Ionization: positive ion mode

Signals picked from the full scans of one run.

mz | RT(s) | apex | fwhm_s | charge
643.152 | 235 | 1.3e2 | 3 | -
664.076 | 235 | 1.2e2 | 4 | -
665.077 | 235 | 9.7e1 | 4 | -
1274.227 | 235 | 8.3e1 | 3 | 1
515.142 | 236 | 1.4e2 | 4 | -
609.149 | 236 | 8.7e1 | 2 | -
727.211 | 238 | 1.0e2 | 3 | -
291.179 | 239 | 7.4e1 | 4 | -
595.169 | 239 | 6.0e2 | 3 | 1
337.061 | 240 | 2.6e2 | 5 | 1
209.158 | 241 | 8.6e1 | 3 | -
141.963 | 242 | 7.2e1 | 32 | -
653.315 | 242 | 7.7e1 | 2 | 2
272.120 | 242 | 7.4e1 | 3 | -
566.160 | 244 | 2.1e3 | 3 | 1
245.192 | 244 | 2.1e2 | 3 | -
547.147 | 244 | 1.5e2 | 4 | -
956.130 | 244 | 7.7e1 | 2 | -
452.229 | 244 | 6.1e1 | 3 | -
727.208 | 245 | 2.7e2 | 3 | 1
1068.112 | 245 | 1.4e2 | 3 | -
340.076 | 245 | 9.3e2 | 4 | -
677.135 | 245 | 1.7e2 | 3 | -
1407.184 | 245 | 9.7e1 | 2 | -
787.225 | 245 | 7.2e1 | 3 | -
730.052 | 246 | 2.0e2 | 4 | -
611.167 | 246 | 1.9e2 | 4 | 1
437.997 | 246 | 8.8e1 | 5 | -
449.105 | 247 | 2.2e3 | 3 | -
450.114 | 247 | 6.1e2 | 3 | 1
431.107 | 247 | 6.4e1 | 3 | -
448.102 | 248 | 9.4e1 | 3 | -
547.146 | 249 | 3.8e2 | 4 | 1
587.143 | 249 | 6.5e1 | 2 | -
565.129 | 250 | 6.5e3 | 2 | -
566.160 | 250 | 3.2e3 | 4 | 1
1129.309 | 250 | 2.1e2 | 3 | 1
1694.448 | 250 | 1.4e2 | 3 | -
1182.206 | 250 | 1.0e2 | 3 | -
1183.226 | 250 | 9.4e1 | 4 | 1
592.115 | 250 | 6.0e1 | 3 | -
181.055 | 251 | 6.9e1 | 5 | -
611.174 | 253 | 6.9e1 | 11 | -
610.266 | 254 | 6.7e1 | 12 | -
237.194 | 255 | 7.0e1 | 3 | -
236.183 | 256 | 5.1e2 | 2 | -
649.085 | 257 | 1.3e2 | 3 | 1
617.153 | 257 | 6.3e1 | 5 | -
596.172 | 257 | 3.4e3 | 3 | 1
433.117 | 257 | 4.1e2 | 3 | 1
648.079 | 257 | 1.4e2 | 4 | -
1242.236 | 257 | 1.1e2 | 4 | 1
552.316 | 258 | 6.8e1 | 2 | -
480.224 | 260 | 9.1e2 | 3 | 1
536.231 | 263 | 7.0e1 | 5 | -
337.060 | 263 | 6.4e1 | 4 | -
757.194 | 263 | 7.5e3 | 3 | 1
179.074 | 263 | 1.4e2 | 3 | -
197.085 | 263 | 7.7e1 | 4 | -
756.179 | 263 | 7.4e1 | 3 | -
565.161 | 264 | 2.2e2 | 5 | 1
787.208 | 265 | 6.1e3 | 4 | 1
626.182 | 265 | 3.0e3 | 4 | 1
463.126 | 265 | 1.6e2 | 4 | 1
482.241 | 265 | 7.3e2 | 3 | 1
678.092 | 265 | 1.1e2 | 4 | -
1411.376 | 265 | 9.5e1 | 2 | -
819.199 | 265 | 8.9e1 | 5 | -
679.096 | 265 | 8.4e1 | 4 | -
480.225 | 268 | 8.4e2 | 3 | 1
579.176 | 269 | 8.4e1 | 11 | 1
496.224 | 269 | 7.5e1 | 3 | -
483.247 | 270 | 1.5e2 | 3 | -
801.224 | 270 | 8.6e1 | 3 | -
683.146 | 271 | 1.3e3 | 3 | 1
715.134 | 272 | 7.3e1 | 4 | -
682.146 | 272 | 6.5e1 | 4 | -
279.174 | 272 | 1.3e2 | 4 | -
433.116 | 273 | 6.2e2 | 3 | 1
279.177 | 273 | 1.3e2 | 3 | -
141.961 | 273 | 6.2e1 | 8 | -
141.963 | 276 | 6.7e1 | 30 | -
347.176 | 277 | 8.0e1 | 4 | -
370.253 | 278 | 7.2e1 | 4 | -
339.074 | 278 | 6.1e2 | 3 | -
503.193 | 279 | 1.0e3 | 3 | 1
341.142 | 279 | 2.5e2 | 3 | 1
593.150 | 279 | 1.6e2 | 4 | -
520.198 | 279 | 1.1e2 | 3 | 1
358.146 | 279 | 7.5e1 | 3 | -
324.133 | 279 | 6.0e1 | 2 | -
757.198 | 280 | 4.4e2 | 4 | 1
311.133 | 280 | 3.0e2 | 4 | -
323.134 | 280 | 2.0e2 | 3 | -
468.242 | 280 | 1.7e2 | 3 | -
538.225 | 280 | 1.6e2 | 4 | -
787.207 | 281 | 1.8e2 | 3 | 1
147.047 | 281 | 1.3e2 | 4 | -
463.127 | 283 | 5.5e2 | 3 | 1
557.169 | 283 | 9.9e1 | 3 | 1
449.111 | 284 | 4.8e2 | 3 | 1
339.077 | 285 | 2.8e2 | 4 | -
655.193 | 285 | 8.9e1 | 4 | 1
831.219 | 285 | 6.1e1 | 3 | -
321.064 | 286 | 2.8e2 | 3 | -
801.233 | 286 | 1.1e2 | 4 | -
577.154 | 287 | 1.1e2 | 6 | -
577.162 | 288 | 1.0e2 | 3 | -
207.072 | 289 | 6.4e1 | 3 | -
802.227 | 291 | 3.2e3 | 3 | 1
741.201 | 291 | 6.1e3 | 4 | 1
177.059 | 291 | 6.5e1 | 3 | -
493.135 | 292 | 8.7e2 | 4 | 1
331.082 | 292 | 8.2e2 | 3 | 1
1541.409 | 292 | 9.6e1 | 4 | 1
772.215 | 292 | 4.9e3 | 4 | 1
775.209 | 293 | 9.8e1 | 5 | -
825.131 | 293 | 8.1e1 | 3 | 1
824.127 | 293 | 6.5e1 | 3 | -
772.960 | 294 | 6.1e1 | 4 | -
347.079 | 294 | 1.9e2 | 4 | 1
385.134 | 294 | 1.6e2 | 4 | 1
655.188 | 295 | 5.9e2 | 3 | 1
463.129 | 295 | 6.6e1 | 4 | -
207.070 | 296 | 1.4e2 | 4 | -
225.079 | 296 | 8.4e1 | 3 | -
515.156 | 297 | 3.7e2 | 3 | -
579.173 | 297 | 6.6e1 | 3 | -
567.175 | 298 | 6.5e1 | 3 | -
355.124 | 298 | 6.0e1 | 4 | -
182.194 | 299 | 8.8e1 | 4 | -
141.963 | 300 | 7.1e1 | 11 | -
671.190 | 301 | 9.0e1 | 6 | -
639.190 | 302 | 1.9e3 | 4 | -
641.202 | 302 | 1.6e2 | 4 | -
655.196 | 303 | 1.1e2 | 4 | -
609.190 | 303 | 1.4e2 | 4 | 1
509.132 | 305 | 6.2e1 | 3 | -
577.156 | 305 | 1.0e3 | 4 | 1
447.187 | 306 | 9.8e1 | 3 | 1
141.961 | 306 | 7.1e1 | 12 | -
625.177 | 306 | 5.7e2 | 3 | 1
317.037 | 306 | 1.5e2 | 5 | -
741.203 | 307 | 8.3e2 | 3 | 1
742.202 | 307 | 3.4e2 | 4 | -
552.260 | 308 | 5.9e1 | 4 | -
801.222 | 309 | 2.4e2 | 4 | 1
771.214 | 309 | 8.4e2 | 4 | 1
433.117 | 312 | 7.6e1 | 4 | -
503.195 | 312 | 6.1e1 | 3 | -
158.966 | 313 | 6.2e1 | 25 | -
353.088 | 314 | 7.0e2 | 4 | -
859.190 | 315 | 9.8e2 | 3 | 1
141.964 | 316 | 6.2e1 | 8 | -
1038.175 | 317 | 9.9e1 | 4 | 1
493.117 | 318 | 4.4e3 | 2 | -
985.259 | 318 | 1.9e3 | 3 | 1
494.132 | 318 | 1.6e3 | 3 | -
495.145 | 318 | 4.0e2 | 5 | -
492.129 | 318 | 1.4e2 | 5 | -
331.085 | 318 | 1.0e2 | 5 | -
463.126 | 319 | 4.5e2 | 4 | 1
214.184 | 319 | 1.6e2 | 4 | 1
195.143 | 321 | 7.3e1 | 3 | -
835.260 | 323 | 6.8e1 | 5 | 1
141.962 | 327 | 7.9e1 | 28 | -
659.197 | 328 | 1.1e2 | 4 | -
744.214 | 329 | 9.6e1 | 4 | -
831.230 | 330 | 5.3e2 | 4 | 1
493.135 | 331 | 7.4e2 | 4 | 1
745.199 | 331 | 1.6e2 | 3 | 1
719.217 | 331 | 1.1e3 | 4 | 1
754.259 | 331 | 1.7e2 | 4 | 1
671.195 | 331 | 5.9e1 | 6 | -
689.208 | 332 | 9.6e2 | 4 | 1
515.156 | 332 | 3.6e2 | 3 | 1
557.171 | 334 | 1.1e2 | 5 | -
659.198 | 337 | 1.7e2 | 4 | -
599.303 | 339 | 1.0e2 | 4 | 1
801.225 | 340 | 3.8e2 | 4 | 1
567.174 | 341 | 1.6e2 | 5 | -
689.208 | 342 | 1.0e3 | 4 | 1
771.212 | 344 | 9.5e1 | 6 | -
331.082 | 345 | 9.5e1 | 5 | -
411.041 | 346 | 5.4e2 | 4 | -
141.963 | 347 | 6.7e1 | 8 | -
579.137 | 348 | 1.5e2 | 6 | 1
158.966 | 348 | 6.5e1 | 49 | -
557.166 | 350 | 3.4e2 | 5 | 1
329.988 | 353 | 8.7e1 | 3 | -
141.960 | 362 | 7.4e1 | 5 | -
113.967 | 362 | 5.9e1 | 36 | -
699.198 | 362 | 1.2e2 | 4 | 1
689.209 | 367 | 2.8e2 | 6 | 1
158.962 | 371 | 6.4e1 | 11 | -
557.167 | 373 | 1.4e2 | 6 | 1
689.207 | 376 | 1.4e2 | 4 | -
430.133 | 377 | 1.3e2 | 5 | -
399.207 | 377 | 6.6e1 | 4 | -
301.256 | 378 | 6.4e1 | 5 | 1
